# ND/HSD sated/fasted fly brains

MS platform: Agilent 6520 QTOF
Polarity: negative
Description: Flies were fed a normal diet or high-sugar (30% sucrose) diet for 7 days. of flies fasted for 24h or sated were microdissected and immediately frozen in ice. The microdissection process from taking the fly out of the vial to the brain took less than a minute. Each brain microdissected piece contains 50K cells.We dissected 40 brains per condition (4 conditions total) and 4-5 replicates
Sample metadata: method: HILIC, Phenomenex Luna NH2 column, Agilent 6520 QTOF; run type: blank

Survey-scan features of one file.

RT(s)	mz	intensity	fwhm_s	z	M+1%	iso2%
1661	560.806	1.2e3	49	-	-	-
1661	253.019	9.8e2	22	-	-	-
1661	864.736	7.1e2	23	-	-	-
1661	168.961	6.9e2	9	-	-	-
1661	319.884	5.8e2	8	-	-	-
1661	958.969	5.5e2	19	-	-	-
1661	598.821	5.1e2	15	-	-	-
1662	235.181	1.1e3	55	-	-	-
1662	595.788	9.8e2	12	-	-	-
1662	174.058	8.8e2	35	-	-	-
1662	166.023	8.2e2	29	-	-	-
1662	516.800	7.9e2	18	-	-	-
1662	330.844	6.7e2	16	-	-	-
1663	621.826	8.8e2	41	-	-	-
1663	225.511	8.7e2	5	-	-	-
1663	276.929	7.9e2	40	-	-	-
1663	708.777	7.0e2	84	-	-	-
1663	432.828	6.1e2	10	-	-	-
1663	538.804	5.8e2	7	-	-	-
1663	199.165	5.7e2	7	-	-	-
1664	285.098	8.3e2	28	-	-	-
1665	516.809	9.6e2	10	-	-	-
1665	150.938	7.3e2	11	-	-	-
1665	492.796	6.6e2	25	-	-	-
1665	177.043	5.9e2	8	-	-	-
1666	374.851	6.6e2	17	-	-	-
1667	317.895	5.5e2	13	-	-	-
1667	448.988	5.5e2	8	-	-	-
1669	176.929	5.8e2	11	-	-	-
1669	559.806	5.6e2	20	-	-	-
1669	356.847	5.3e2	58	-	-	-
1670	786.759	7.2e2	29	-	-	-
1670	319.887	6.3e2	17	-	-	-
1670	672.752	6.1e2	23	-	-	-
1671	312.983	7.0e2	19	-	-	-
1671	168.965	6.3e2	6	-	-	-
1671	804.761	5.6e2	21	-	-	-
1672	353.860	8.6e2	6	-	-	-
1672	337.063	6.1e2	20	-	-	-
1672	320.887	5.2e2	23	-	-	-
1673	196.904	9.3e2	7	-	-	-
1673	366.887	7.3e2	63	-	-	-
1673	432.834	6.3e2	13	-	-	-
1673	735.770	5.7e2	6	-	-	-
1673	290.904	5.4e2	8	-	-	-
1673	152.931	5.2e2	16	-	-	-
1674	478.838	1.0e3	41	-	-	-
1674	431.836	7.8e2	41	-	-	-
1674	997.010	7.3e2	32	-	-	-
1674	134.974	6.8e2	13	-	-	-
1674	597.816	6.3e2	41	-	-	-
1674	417.077	5.5e2	7	-	-	-
1675	193.055	7.1e2	24	-	-	-
1675	726.786	6.8e2	72	-	-	-
1675	276.883	5.4e2	7	-	-	-
1675	684.791	5.3e2	46	-	-	-
1676	171.138	9.1e2	30	-	-	-
1676	416.265	8.5e2	12	-	-	-
1676	544.845	7.7e2	44	-	-	-
1676	198.952	5.4e2	7	-	-	-
1677	120.038	8.6e2	4	-	-	-
1677	59.015	6.8e2	52	-	-	-
1677	794.010	6.7e2	10	-	-	-
1677	1031.977	5.7e2	12	-	-	-
1677	141.016	5.4e2	14	-	-	-
1678	311.903	1.1e3	6	-	-	-
1678	807.991	8.6e2	8	-	-	-
1678	1015.984	7.0e2	35	-	-	-
1678	253.019	7.0e2	6	-	-	-
1678	491.803	6.3e2	43	-	-	-
1678	958.974	5.7e2	18	-	-	-
1679	196.906	8.0e2	10	-	-	-
1680	168.963	7.0e2	17	-	-	-
1680	199.170	5.7e2	24	-	-	-
1681	734.765	8.9e2	18	-	-	-
1681	138.937	8.9e2	30	-	-	-
1681	593.776	7.4e2	43	-	-	-
1681	150.939	7.0e2	26	-	-	-
1681	209.936	6.9e2	31	-	-	-
1681	272.878	6.1e2	7	-	-	-
1681	289.913	6.1e2	10	-	-	-
1681	177.039	6.1e2	9	-	-	-
1681	417.072	5.8e2	9	-	-	-
1682	613.787	7.2e2	59	-	-	-
1682	598.820	6.0e2	26	-	-	-
1683	353.859	9.3e2	16	-	-	-
1683	614.785	6.5e2	44	-	-	-
1683	448.986	5.6e2	20	-	-	-
1683	494.949	5.6e2	6	-	-	-
1683	997.020	5.5e2	6	-	-	-
1684	648.807	5.2e2	9	-	-	-
1685	442.870	1.1e3	91	-	-	-
1685	521.848	7.2e2	17	-	-	-
1685	227.200	5.1e2	10	-	-	-
1686	283.267	1.1e3	10	-	-	-
1686	254.905	6.6e2	24	-	-	-
1686	362.897	6.0e2	24	-	-	-
1686	561.818	5.2e2	11	-	-	-
1687	330.918	9.3e2	30	-	-	-
1687	550.768	6.4e2	32	-	-	-
1687	198.953	6.4e2	20	-	-	-
1688	595.791	8.3e2	13	-	-	-
1688	354.952	7.1e2	7	-	-	-
1688	293.176	6.4e2	11	-	-	-
1688	166.026	5.6e2	7	-	-	-
1689	516.799	9.7e2	10	-	-	-
1689	432.829	6.9e2	16	-	-	-
1690	314.906	9.6e2	20	-	-	-
1690	253.019	9.4e2	17	-	-	-
1690	337.061	6.5e2	6	-	-	-
1690	381.903	5.7e2	32	-	-	-
1690	176.930	5.7e2	16	-	-	-
1690	593.779	5.3e2	36	-	-	-
1691	209.069	7.9e2	14	-	-	-
1691	212.913	7.8e2	10	-	-	-
1691	272.881	7.6e2	22	-	-	-
1691	94.981	5.6e2	5	-	-	-
1692	319.888	5.9e2	5	-	-	-
1692	199.169	5.9e2	20	-	-	-
1692	332.911	5.9e2	6	-	-	-
1692	562.827	5.5e2	5	-	-	-
1693	339.898	1.2e3	26	-	-	-
1693	364.889	1.2e3	80	-	-	-
1693	173.077	9.6e2	119	-	-	-
1693	137.937	9.4e2	53	-	-	-
1693	275.882	6.2e2	21	-	-	-
1693	330.979	6.2e2	6	-	-	-
1693	416.271	6.1e2	22	-	-	-
1693	417.070	5.2e2	37	-	-	-
1694	196.906	9.7e2	8	-	-	-
1694	969.006	6.3e2	17	-	-	-
1694	794.008	5.5e2	5	-	-	-
1694	605.997	5.5e2	23	-	-	-
1695	120.039	7.5e2	20	-	-	-
1695	193.057	7.1e2	5	-	-	-
1696	115.076	7.6e2	28	-	-	-
1698	434.974	6.6e2	15	-	-	-
1698	209.065	5.6e2	20	-	-	-
1699	330.912	8.3e2	13	-	-	-
1699	312.984	7.0e2	19	-	-	-
1699	247.049	6.0e2	5	-	-	-
1699	150.940	5.1e2	16	-	-	-
1700	595.786	1.0e3	27	-	-	-
1700	478.842	7.5e2	14	-	-	-
1700	374.856	7.1e2	30	-	-	-
1702	293.179	6.1e2	17	-	-	-
1703	516.799	7.6e2	15	-	-	-
1703	332.914	5.8e2	7	-	-	-
1703	864.731	5.4e2	15	-	-	-
1704	225.013	9.7e2	5	-	-	-
1704	655.794	8.8e2	56	-	-	-
1704	77.039	5.9e2	9	-	-	-
1704	432.835	5.8e2	25	-	-	-
1704	958.965	5.5e2	23	-	-	-
1705	353.858	7.5e2	67	-	-	-
1705	614.783	6.1e2	22	-	-	-
1706	735.770	5.3e2	34	-	-	-
1707	339.894	1.1e3	24	-	-	-
1707	538.801	8.0e2	31	-	-	-
1707	640.774	6.4e2	9	-	-	-
1707	289.907	5.2e2	16	-	-	-
1707	494.945	5.1e2	13	-	-	-
1708	212.913	7.0e2	13	-	-	-
1709	285.095	1.2e3	12	-	-	-
1709	317.893	6.7e2	36	-	-	-
1710	285.048	1.1e3	58	-	-	-
1710	249.026	5.1e2	16	-	-	-
1711	260.919	9.7e2	50	-	-	-
1711	637.785	7.9e2	59	-	-	-
1711	478.836	6.5e2	56	-	-	-
1712	330.916	1.1e3	29	-	-	-
1712	253.023	7.5e2	15	-	-	-
1712	270.937	5.4e2	8	-	-	-
1712	332.905	5.1e2	8	-	-	-
1713	253.018	6.5e2	9	-	-	-
1714	174.058	6.1e2	11	-	-	-
1714	432.826	5.7e2	7	-	-	-
1715	672.750	5.4e2	17	-	-	-
1716	311.908	8.2e2	14	-	-	-
1716	275.880	7.3e2	15	-	-	-
1717	432.831	5.3e2	33	-	-	-
1717	254.905	5.2e2	18	-	-	-
1718	413.858	1.2e3	7	-	-	-
1718	194.933	1.1e3	11	-	-	-
1718	596.811	9.9e2	10	-	-	-
1718	502.836	9.4e2	82	-	-	-
1718	138.938	6.9e2	13	-	-	-
1719	285.098	1.0e3	5	-	-	-
1719	235.181	9.9e2	88	-	-	-
1719	291.089	8.2e2	11	-	-	-
1719	554.819	7.9e2	42	-	-	-
1719	176.933	5.6e2	13	-	-	-
1720	194.902	8.1e2	10	-	-	-
1720	760.774	7.1e2	9	-	-	-
1720	630.796	5.9e2	35	-	-	-
1720	247.051	5.8e2	6	-	-	-
1720	337.065	5.5e2	21	-	-	-
1722	209.070	6.6e2	10	-	-	-
1722	699.793	6.4e2	10	-	-	-
1723	1042.034	7.0e2	8	-	-	-
1723	561.808	6.6e2	17	-	-	-
1723	276.930	6.1e2	35	-	-	-
1723	707.003	5.8e2	7	-	-	-
1723	141.017	5.5e2	36	-	-	-
1724	490.801	1.1e3	25	1	29	-
1724	358.881	8.3e2	69	-	-	-
1724	233.044	6.5e2	16	-	-	-
1724	114.926	5.8e2	20	-	-	-
1724	459.828	5.5e2	34	-	-	-
1724	559.803	5.2e2	22	-	-	-
1725	214.915	1.2e3	37	-	-	-
1725	353.855	6.6e2	14	-	-	-
1725	313.909	6.1e2	47	-	-	-
1727	416.873	1.2e3	32	-	-	-
1727	291.086	7.5e2	15	-	-	-
1727	150.938	6.9e2	23	-	-	-
1727	312.981	6.2e2	21	-	-	-
1728	597.819	7.6e2	31	-	-	-
1728	681.792	7.1e2	46	-	-	-
1729	354.856	8.0e2	92	-	-	-
1729	380.968	5.2e2	10	-	-	-
1730	700.800	9.0e2	72	1	59	-
1730	193.057	8.5e2	10	-	-	-
1730	734.770	7.2e2	54	-	-	-
1730	371.867	7.0e2	15	-	-	-
1731	595.788	9.5e2	7	-	-	-
1731	622.823	9.2e2	49	-	-	-
1731	253.017	6.9e2	8	-	-	-
1731	247.041	5.5e2	7	-	-	-
1731	699.798	5.5e2	21	-	-	-
1731	431.832	5.3e2	19	-	-	-
1732	276.929	6.4e2	6	-	-	-
1732	115.074	6.4e2	8	-	-	-
1732	332.913	5.2e2	14	-	-	-
1733	614.782	5.3e2	44	-	-	-
1735	596.816	1.2e3	23	-	-	-
1735	417.075	7.6e2	13	-	-	-
1735	400.862	5.3e2	4	-	-	-
1735	623.818	5.3e2	15	-	-	-
1735	129.093	5.2e2	18	-	-	-
1736	434.106	5.2e2	7	-	-	-
1737	293.174	9.5e2	8	-	-	-
1737	171.139	9.4e2	58	-	-	-
1737	760.770	7.1e2	28	-	-	-
1737	247.050	7.0e2	9	-	-	-
1740	214.913	1.1e3	10	-	-	-
1740	280.981	5.2e2	12	-	-	-
1740	256.237	5.1e2	32	-	-	-
1741	490.797	6.8e2	8	-	-	-
1742	358.882	6.5e2	33	-	-	-
1742	275.879	5.6e2	13	-	-	-
1742	436.088	5.5e2	25	-	-	-
1743	330.917	1.1e3	73	-	-	-
1743	379.914	8.3e2	28	-	-	-
1743	141.015	6.3e2	53	-	-	-
1743	969.005	5.3e2	19	-	-	-
1744	399.865	9.3e2	30	-	-	-
1744	640.781	6.6e2	24	-	-	-
1744	366.889	6.4e2	21	-	-	-
1744	381.902	6.2e2	20	-	-	-
1744	623.824	5.6e2	47	-	-	-
1744	254.905	5.3e2	19	-	-	-
1745	560.806	9.2e2	47	-	-	-
1745	501.845	8.4e2	6	-	-	-
1745	490.800	7.7e2	33	-	-	-
1745	374.858	6.4e2	6	-	-	-
1745	994.034	5.5e2	15	-	-	-
1746	247.045	7.7e2	12	-	-	-
1748	597.821	5.9e2	22	-	-	-
1749	371.868	7.6e2	68	-	-	-
1750	501.839	1.1e3	66	-	-	-
1751	596.819	1.1e3	33	-	-	-
1751	655.794	8.0e2	82	-	-	-
1751	138.936	7.4e2	28	-	-	-
1752	291.089	6.3e2	12	-	-	-
1752	516.814	6.1e2	7	-	-	-
1752	701.802	5.1e2	38	-	-	-
1753	194.936	1.2e3	19	-	-	-
1753	997.005	7.8e2	7	-	-	-
1753	621.823	6.6e2	114	-	-	-
1753	330.983	5.9e2	13	-	-	-
1754	477.837	1.1e3	8	-	-	-
1755	596.810	1.0e3	10	-	-	-
1756	364.891	9.5e2	78	-	-	-
1756	293.176	7.7e2	19	-	-	-
1758	199.169	7.2e2	6	-	-	-
1759	1031.978	1.1e3	8	-	-	-
1759	314.906	1.0e3	27	-	-	-
1759	605.995	1.0e3	14	-	-	-
1759	120.038	1.0e3	5	-	-	-
1759	958.971	9.8e2	26	-	-	-
1759	794.015	9.7e2	6	-	-	-
1759	881.027	8.2e2	10	-	-	-
1759	1062.017	7.7e2	4	-	-	-
1759	807.993	7.5e2	28	-	-	-
1759	706.995	7.4e2	18	-	-	-
1759	174.058	6.4e2	39	-	-	-
1759	994.024	6.0e2	13	-	-	-
1759	727.992	5.8e2	39	-	-	-
1759	1016.983	5.4e2	22	-	-	-
1760	554.818	7.0e2	123	-	-	-
1760	233.043	6.4e2	10	-	-	-
1760	630.789	5.3e2	11	-	-	-
1761	260.920	1.0e3	33	-	-	-
1761	372.866	8.7e2	32	-	-	-
1761	198.957	5.3e2	12	-	-	-
1761	275.883	5.1e2	8	-	-	-
1762	137.939	6.8e2	8	-	-	-
1762	374.858	6.2e2	11	-	-	-
1763	595.785	7.4e2	17	-	-	-
1763	330.988	5.9e2	4	-	-	-
1764	640.778	7.1e2	25	-	-	-
1764	554.812	7.0e2	11	-	-	-
1765	285.100	1.2e3	12	-	-	-
1765	448.986	6.2e2	50	-	-	-
1766	516.804	6.7e2	22	-	-	-
1766	196.901	6.5e2	13	-	-	-
1766	538.946	6.3e2	46	-	-	-
1766	699.799	6.1e2	11	-	-	-
1767	214.913	1.1e3	25	-	-	-
1767	639.781	8.0e2	23	-	-	-
1767	366.891	5.6e2	21	-	-	-
1767	494.952	5.1e2	20	-	-	-
1769	177.040	1.1e3	32	-	-	-
1769	247.047	7.8e2	9	-	-	-
1769	171.137	7.0e2	7	-	-	-
1769	381.907	5.9e2	18	-	-	-
1769	380.966	5.5e2	7	-	-	-
1770	199.167	6.0e2	7	-	-	-
1771	168.963	8.9e2	77	-	-	-
1772	312.978	5.8e2	16	-	-	-
1773	287.912	8.9e2	37	-	-	-
1773	434.975	8.3e2	12	-	-	-
1773	276.928	8.0e2	10	-	-	-
1773	195.035	5.6e2	16	-	-	-
1774	339.896	9.6e2	77	-	-	-
1774	434.099	5.8e2	44	-	-	-
1774	544.842	5.1e2	18	-	-	-
1775	908.052	5.2e2	33	-	-	-
1778	150.937	7.8e2	21	-	-	-
1778	176.929	6.4e2	13	-	-	-
1778	700.794	6.2e2	16	-	-	-
1778	134.973	6.0e2	31	-	-	-
1778	561.807	5.2e2	19	-	-	-
1778	155.061	5.1e2	68	-	-	-
1779	98.952	7.3e2	12	-	-	-
1779	209.068	7.0e2	40	-	-	-
1779	313.909	6.8e2	19	-	-	-
1779	275.108	6.3e2	32	-	-	-
1779	595.787	6.1e2	8	-	-	-
1779	209.935	5.6e2	21	-	-	-
1779	227.200	5.2e2	4	-	-	-
1780	152.931	8.3e2	17	-	-	-
1780	233.048	7.7e2	8	-	-	-
1780	760.764	7.1e2	50	-	-	-
1780	478.838	6.8e2	56	-	-	-
1782	502.838	8.6e2	18	-	-	-
1782	374.852	7.2e2	38	-	-	-
1782	194.902	6.4e2	16	-	-	-
1783	194.940	1.1e3	15	-	-	-
1783	212.910	7.4e2	20	-	-	-
1783	372.864	6.2e2	13	-	-	-
1784	358.877	7.4e2	23	-	-	-
1784	114.926	7.2e2	24	-	-	-
1785	413.874	1.2e3	6	-	-	-
1785	560.806	8.2e2	64	-	-	-
1786	143.108	1.2e3	47	-	-	-
1786	253.020	1.2e3	63	-	-	-
1786	356.994	1.1e3	86	-	-	-
1786	194.936	1.1e3	13	-	-	-
1786	682.790	9.7e2	56	-	-	-
1786	120.039	8.1e2	18	-	-	-
1786	658.789	8.0e2	66	-	-	-
1786	681.791	7.7e2	65	-	-	-
1786	312.983	6.3e2	16	-	-	-
1786	254.907	5.9e2	24	-	-	-
1787	490.803	8.3e2	18	-	-	-
1788	434.971	8.9e2	57	-	-	-
1788	138.937	7.7e2	23	-	-	-
1788	595.786	6.7e2	5	-	-	-
1788	199.172	6.2e2	7	-	-	-
1788	256.237	5.6e2	15	-	-	-
1789	314.900	7.6e2	33	-	-	-
1789	640.785	6.9e2	11	-	-	-
1789	544.847	5.7e2	19	-	-	-
1790	353.857	6.3e2	32	-	-	-
1791	439.880	1.2e3	5	-	-	-
1791	330.984	6.3e2	21	-	-	-
1791	276.930	6.3e2	15	-	-	-
1792	196.905	9.4e2	69	-	-	-
1792	639.782	7.7e2	23	-	-	-
1792	516.801	5.2e2	23	-	-	-
1792	581.812	5.2e2	30	-	-	-
1793	332.912	5.9e2	6	-	-	-
1794	759.771	5.6e2	44	-	-	-
1795	177.042	9.7e2	38	-	-	-
1796	214.913	1.1e3	34	-	-	-
1796	150.938	8.8e2	7	-	-	-
1796	247.046	8.4e2	29	-	-	-
1797	194.939	1.2e3	12	-	-	-
